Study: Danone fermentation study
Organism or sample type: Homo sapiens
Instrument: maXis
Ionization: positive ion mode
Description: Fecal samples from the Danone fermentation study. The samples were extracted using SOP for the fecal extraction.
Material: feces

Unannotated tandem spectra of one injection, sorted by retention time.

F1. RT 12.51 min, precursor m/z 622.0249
ProductMz	intensity
622.0245	100
614.1060	19
477.9982	16
545.5369	12
337.0951	10
566.5103	8
502.7625	7
116.9924	6
524.8996	5
586.0151	5
235.1451	5
246.9182	5
526.0593	5
539.7084	5
560.5049	5
185.9749	5
270.9147	5
417.0976	5

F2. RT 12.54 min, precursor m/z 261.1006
ProductMz	intensity
142.9815	100
100.0515	86
252.9445	86
170.9388	71
232.1302	71
256.1097	71
144.9632	69
210.9015	66
245.9455	66
232.9038	63
177.0130	60
220.1046	60
113.0599	57
239.9357	57
163.9850	49
160.0699	46

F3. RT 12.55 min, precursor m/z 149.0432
ProductMz	intensity
105.0330	100
95.0485	7
121.0905	5
134.9709	4

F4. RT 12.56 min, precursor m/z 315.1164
ProductMz	intensity
149.0592	100
150.0610	15
105.0330	11
151.0692	2
295.8806	2

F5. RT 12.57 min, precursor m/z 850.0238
ProductMz	intensity
808.0027	100
809.0049	19
675.9948	10
563.9672	4
807.7971	4
299.9315	4
807.8752	3
431.9564	3
243.9537	3
751.6262	3
348.9706	3
449.9555	3
138.0387	3
317.9442	3
339.9365	3
756.9886	3
523.9455	2
787.9686	2

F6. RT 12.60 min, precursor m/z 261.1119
ProductMz	intensity
261.1094	100
237.9270	13
155.1172	10
238.9578	8
112.9877	7
149.0638	7
209.0624	6
218.9383	6
238.9346	6
232.8955	6
236.9109	6
256.9475	6
225.0499	5
178.9272	5
195.0069	5
221.9815	5
259.1529	5
220.8547	5

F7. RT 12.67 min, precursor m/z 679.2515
ProductMz	intensity
365.1363	100
337.1041	96
366.1550	32
339.1127	23
338.1063	19
600.3062	12
613.5453	12
223.0630	12
373.9181	12
597.9377	12
453.9391	11
608.8528	11
367.1384	11
508.8088	11
433.6567	10
365.0490	10
482.8917	9
274.8904	8

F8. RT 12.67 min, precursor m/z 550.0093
ProductMz	intensity
337.1080	100
526.9958	72
338.1031	30
528.0018	11
539.5153	11
512.3699	10
527.4998	10
337.0514	9
528.1761	8
250.9175	8
487.3778	8
517.8206	8
434.8040	7
518.5021	7
540.5068	7
381.9519	7
175.9822	7
133.9679	7

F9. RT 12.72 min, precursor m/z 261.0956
ProductMz	intensity
105.0314	100
236.9590	93
193.9994	64
240.0103	52
204.9802	43
179.0038	41
201.0648	41
259.0447	41

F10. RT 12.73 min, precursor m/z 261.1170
ProductMz	intensity
250.9316	100
93.0700	96
186.8091	93
231.0856	93
105.0315	89
235.0083	85
219.0393	70
117.9543	59

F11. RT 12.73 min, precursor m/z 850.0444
ProductMz	intensity
808.0007	100
808.9955	21
850.0508	17
675.9774	11
245.9368	11
655.9818	7
809.9976	6
523.9592	5
807.8712	4
563.9806	4
676.9911	3
173.9940	3
319.9329	3
321.9256	3
543.9643	3
299.9307	3
660.2084	3
712.4338	3

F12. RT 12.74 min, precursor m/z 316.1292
ProductMz	intensity
149.0592	100
105.0331	11
150.0616	11

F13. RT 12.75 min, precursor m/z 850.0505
ProductMz	intensity
807.9998	100
850.0496	38
809.0014	12
675.9800	8
543.9637	6
246.9245	6
337.9518	5
810.0019	5
245.9371	4
563.9606	4
583.9697	4
471.9553	3
319.9402	3
451.9540	3
452.5458	3
695.9799	3
563.3846	3
250.9310	3

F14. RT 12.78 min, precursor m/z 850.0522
ProductMz	intensity
808.0037	100
808.9986	20
850.0475	19
675.9769	12
319.9299	8
543.9565	5
810.0031	5
696.0060	4
266.9349	4
563.9616	3
320.9236	3
747.2831	3
451.9563	3
701.1696	3
208.9780	3
471.9623	3
245.9387	3
643.9619	3

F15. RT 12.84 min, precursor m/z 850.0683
ProductMz	intensity
807.9985	100
543.9620	12
808.9918	11
810.0058	10
675.9606	10
807.8788	8
694.0080	6
451.9467	6
245.9330	5
247.9376	5
299.9309	5
563.9591	5
256.9606	4
411.9315	4
543.0385	4
246.9227	4
246.8371	4
300.9244	4

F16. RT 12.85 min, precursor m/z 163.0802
ProductMz	intensity
163.0764	100
105.0333	44
139.9807	15
118.9431	8
119.9720	5
95.0468	4

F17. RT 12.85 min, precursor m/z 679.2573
ProductMz	intensity
365.1348	100
337.1062	55
338.1070	19
366.1366	16
537.3442	7
369.2888	7
273.0904	7
244.8880	6
562.8665	6
574.3802	6
555.9379	6
269.0577	6
551.8684	5
424.9426	4
492.7455	4
160.9921	4
546.6400	4
573.8167	4

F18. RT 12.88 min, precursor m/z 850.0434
ProductMz	intensity
807.9996	100
850.0485	28
809.0103	21
675.9826	16
543.9669	13
563.9647	8
451.9489	8
328.9656	6
807.9036	5
346.0211	5
245.9353	5
652.9819	4
584.9655	4
693.9795	4
602.2111	4
809.9998	4
319.9300	4
464.8355	3

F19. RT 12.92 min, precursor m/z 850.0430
ProductMz	intensity
807.9975	100
850.0464	42
809.0010	25
543.9617	6
676.0060	6
807.8893	5
563.9612	5
675.9428	5
299.9233	5
809.9852	4
523.9670	4
320.9236	4
234.9639	3
714.5892	3
237.9649	3
420.7762	3
807.6663	3
600.5800	3

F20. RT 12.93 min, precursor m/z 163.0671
ProductMz	intensity
105.0324	100
157.0407	8
113.0075	6
95.0500	6
133.0999	6
117.9725	4

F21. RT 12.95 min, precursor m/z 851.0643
ProductMz	intensity
807.9976	100
809.0005	18
675.9799	12
696.0070	8
851.0552	6
248.9211	5
543.9582	4
245.9187	3
243.9442	3
807.8511	3
451.9507	3
500.9956	3
408.0833	2
249.8891	2
337.9390	2
179.0071	2
83.0201	2
316.9234	2

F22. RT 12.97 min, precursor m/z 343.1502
ProductMz	intensity
163.0750	100
105.0333	34
164.0811	11
149.0605	4
296.8875	4
149.0340	4
150.9827	3
236.8738	3
121.9665	3
266.9916	2
188.1375	2
195.0128	2
281.8966	2
343.1553	2

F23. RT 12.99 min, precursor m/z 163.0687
ProductMz	intensity
105.0329	100
100.9883	16
135.9713	14
106.0408	14
139.9778	10
113.9569	9

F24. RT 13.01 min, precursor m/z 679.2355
ProductMz	intensity
365.1401	100
337.1034	36
366.1394	28
215.9711	6
561.1157	5
608.0142	5
346.1642	4
650.7431	4
163.0698	4
339.1146	4
373.0789	4
368.7730	4
623.5688	4
597.9410	4
515.5028	3
175.9749	3
484.7659	3
679.2443	3

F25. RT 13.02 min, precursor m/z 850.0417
ProductMz	intensity
808.0055	100
850.0518	18
809.0092	14
675.9888	8
563.9604	8
543.9559	5
807.9030	5
432.9513	4
245.9375	4
695.9991	3
694.0126	3
153.9927	3
230.9303	3
299.9283	3
580.6788	3
431.9518	3
635.9866	3
808.9367	3

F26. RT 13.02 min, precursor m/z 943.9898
ProductMz	intensity
943.9951	100
922.4662	12
635.3336	12
593.0273	10
749.4867	8
921.9745	7
786.4765	7
307.8147	7
598.7283	7
703.7153	7
233.0743	6
443.0323	6
338.9574	6
512.9257	6
764.9924	6
451.9919	6
527.7005	6
634.4073	5
